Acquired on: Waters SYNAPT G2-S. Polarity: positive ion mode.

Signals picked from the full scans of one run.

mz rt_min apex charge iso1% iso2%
185.078 22.69 5.2e2 - - -
332.187 22.69 3.1e2 - - -
666.575 22.70 3.9e2 - - -
346.341 22.72 3.6e2 - - -
282.046 22.74 5.4e2 - - -
163.073 22.74 3.5e2 - - -
415.146 22.74 3.3e2 - - -
387.120 22.74 3.0e2 - - -
305.040 22.76 5.8e2 - - -
372.089 22.76 2.8e2 - - -
155.068 22.77 5.9e2 - - -
330.093 22.77 4.4e2 - - -
424.194 22.77 3.5e2 - - -
417.028 22.77 2.9e2 - - -
132.100 22.77 2.8e2 - - -
552.626 22.79 4.9e2 - - -
542.558 22.79 4.5e2 - - -
229.048 22.79 4.1e2 - - -
332.952 22.79 3.6e2 - - -
391.201 22.79 3.0e2 - - -
160.900 22.81 5.2e2 - - -
242.280 22.81 3.5e2 - - -
783.135 22.81 3.3e2 - - -
404.092 22.81 3.1e2 - - -
332.351 22.82 2.8e2 - - -
283.084 22.84 4.3e2 - - -
267.000 22.84 3.7e2 - - -
324.982 22.84 3.4e2 - - -
430.154 22.84 3.3e2 - - -
531.524 22.84 3.2e2 - - -
822.744 22.84 3.2e2 - - -
129.100 22.84 2.8e2 - - -
689.182 22.87 3.6e2 - - -
570.447 22.87 3.2e2 - - -
360.331 22.87 3.1e2 - - -
357.061 22.89 3.4e2 - - -
430.434 22.90 3.0e2 - - -
291.991 22.92 3.4e2 - - -
283.044 22.92 3.2e2 - - -
374.372 22.94 3.6e2 - - -
391.204 22.94 2.9e2 - - -
516.538 22.96 5.7e2 - - -
365.151 22.96 3.1e2 - - -
473.128 22.97 5.7e2 - - -
277.100 22.97 3.8e2 - - -
837.216 22.99 3.7e2 - - -
253.222 23.01 3.5e2 - - -
208.094 23.02 3.3e2 - - -
194.077 23.04 5.8e2 - - -
529.504 23.04 3.0e2 - - -
418.234 23.06 3.1e2 - - -
489.046 23.06 3.1e2 - - -
415.146 23.06 2.9e2 - - -
144.100 23.08 5.0e2 - - -
539.153 23.08 3.3e2 - - -
286.306 23.08 3.0e2 - - -
591.375 23.08 3.0e2 - - -
708.125 23.09 4.4e2 - - -
275.045 23.09 2.9e2 - - -
152.069 23.09 2.9e2 - - -
327.196 23.11 3.0e2 - - -
129.101 23.11 2.8e2 - - -
473.131 23.14 4.2e2 - - -
368.419 23.14 3.9e2 - - -
327.376 23.14 3.2e2 - - -
663.443 23.14 3.1e2 - - -
376.353 23.14 3.1e2 - - -
310.197 23.14 2.9e2 - - -
637.294 23.16 3.8e2 - - -
407.188 23.16 3.5e2 - - -
313.154 23.16 3.3e2 - - -
351.150 23.17 3.6e2 - - -
360.079 23.17 3.2e2 - - -
346.127 23.19 5.4e2 - - -
333.004 23.19 3.2e2 - - -
489.311 23.19 3.0e2 - - -
679.430 23.19 2.8e2 - - -
139.121 23.21 3.8e2 - - -
354.279 23.21 3.1e2 - - -
287.090 23.23 4.0e2 - - -
377.092 23.23 3.8e2 - - -
374.371 23.24 4.0e2 - - -
365.106 23.24 3.6e2 - - -
666.579 23.26 4.4e2 - - -
530.528 23.26 3.8e2 - - -
424.196 23.26 3.2e2 - - -
361.067 23.28 4.7e2 - - -
614.477 23.28 3.4e2 - - -
529.510 23.28 3.4e2 - - -
144.925 23.28 2.8e2 - - -
689.181 23.28 2.8e2 - - -
306.303 23.29 4.4e2 - - -
165.111 23.29 3.6e2 - - -
324.982 23.29 3.1e2 - - -
360.324 23.29 2.8e2 - - -
633.102 23.29 2.8e2 - - -
327.378 23.31 5.5e2 - - -
287.087 23.31 5.0e2 - - -
133.021 23.31 3.2e2 - - -
291.081 23.31 2.9e2 - - -
376.094 23.33 5.2e2 - - -
152.068 23.33 3.7e2 - - -
261.072 23.33 3.0e2 - - -
333.143 23.33 2.8e2 - - -
503.327 23.33 2.7e2 - - -
375.209 23.35 5.7e2 - - -
170.126 23.35 4.6e2 - - -
303.061 23.35 4.3e2 - - -
336.148 23.35 4.2e2 - - -
666.571 23.35 4.2e2 - - -
552.626 23.35 4.0e2 - - -
214.250 23.36 3.4e2 - - -
519.131 23.36 3.3e2 - - -
393.242 23.38 4.3e2 - - -
357.063 23.38 4.0e2 - - -
332.183 23.38 3.8e2 - - -
224.088 23.41 3.1e2 - - -
199.177 23.41 3.1e2 - - -
600.460 23.41 3.0e2 - - -
332.109 23.41 2.7e2 - - -
266.997 23.43 5.3e2 - - -
424.192 23.43 4.4e2 - - -
430.151 23.43 3.7e2 - - -
504.100 23.43 3.4e2 - - -
457.153 23.43 3.3e2 - - -
336.145 23.43 3.1e2 - - -
417.164 23.43 3.1e2 - - -
312.358 23.44 5.3e2 - - -
376.352 23.44 4.8e2 - - -
286.069 23.46 2.8e2 - - -
632.105 23.46 2.8e2 - - -
681.569 23.48 3.1e2 - - -
403.105 23.49 3.8e2 - - -
706.129 23.49 3.8e2 - - -
725.219 23.49 3.7e2 - - -
430.433 23.49 3.3e2 - - -
533.336 23.49 3.2e2 - - -
174.088 23.49 3.1e2 - - -
359.236 23.49 3.0e2 - - -
407.180 23.51 4.4e2 - - -
230.137 23.51 3.7e2 - - -
387.093 23.51 3.0e2 - - -
635.401 23.51 2.9e2 - - -
374.336 23.51 2.9e2 - - -
663.441 23.51 2.9e2 - - -
372.086 23.53 4.8e2 - - -
429.233 23.53 4.2e2 - - -
178.871 23.53 4.1e2 - - -
505.099 23.53 3.6e2 - - -
409.177 23.53 3.6e2 - - -
710.195 23.53 3.3e2 - - -
706.113 23.55 4.8e2 - - -
310.197 23.55 4.1e2 - - -
639.268 23.55 3.4e2 - - -
363.304 23.55 3.2e2 - - -
411.135 23.55 3.0e2 - - -
422.469 23.58 5.8e2 - - -
210.990 23.58 3.4e2 - - -
135.078 23.58 3.4e2 - - -
332.181 23.58 3.3e2 - - -
418.236 23.60 5.2e2 - - -
691.588 23.60 3.6e2 - - -
368.420 23.60 3.4e2 - - -
544.162 23.60 3.2e2 - - -
470.130 23.60 2.8e2 - - -
321.126 23.61 4.4e2 - - -
326.961 23.61 4.2e2 - - -
376.098 23.61 3.2e2 - - -
618.338 23.61 3.0e2 - - -
221.079 23.63 3.3e2 - - -
261.126 23.63 3.2e2 - - -
332.353 23.65 3.5e2 - - -
280.113 23.65 3.3e2 - - -
313.158 23.65 2.8e2 - - -
488.502 23.68 5.3e2 - - -
253.224 23.68 3.9e2 - - -
727.220 23.68 3.4e2 - - -
207.029 23.68 3.3e2 - - -
430.082 23.68 3.2e2 - - -
614.179 23.68 3.1e2 - - -
400.978 23.68 3.1e2 - - -
415.147 23.68 2.9e2 - - -
387.129 23.69 3.8e2 - - -
373.115 23.69 3.3e2 - - -
327.376 23.69 3.2e2 - - -
403.099 23.71 5.4e2 - - -
210.050 23.71 2.9e2 - - -
165.111 23.71 2.7e2 - - -
519.128 23.73 3.4e2 - - -
663.444 23.73 3.2e2 - - -
417.033 23.73 2.8e2 - - -
144.100 23.73 2.7e2 - - -
445.285 23.75 3.5e2 - - -
164.994 23.75 3.4e2 - - -
529.507 23.75 3.4e2 - - -
403.094 23.76 5.4e2 - - -
419.117 23.76 3.1e2 - - -
312.357 23.78 4.0e2 - - -
681.565 23.78 3.1e2 - - -
288.087 23.80 5.3e2 - - -
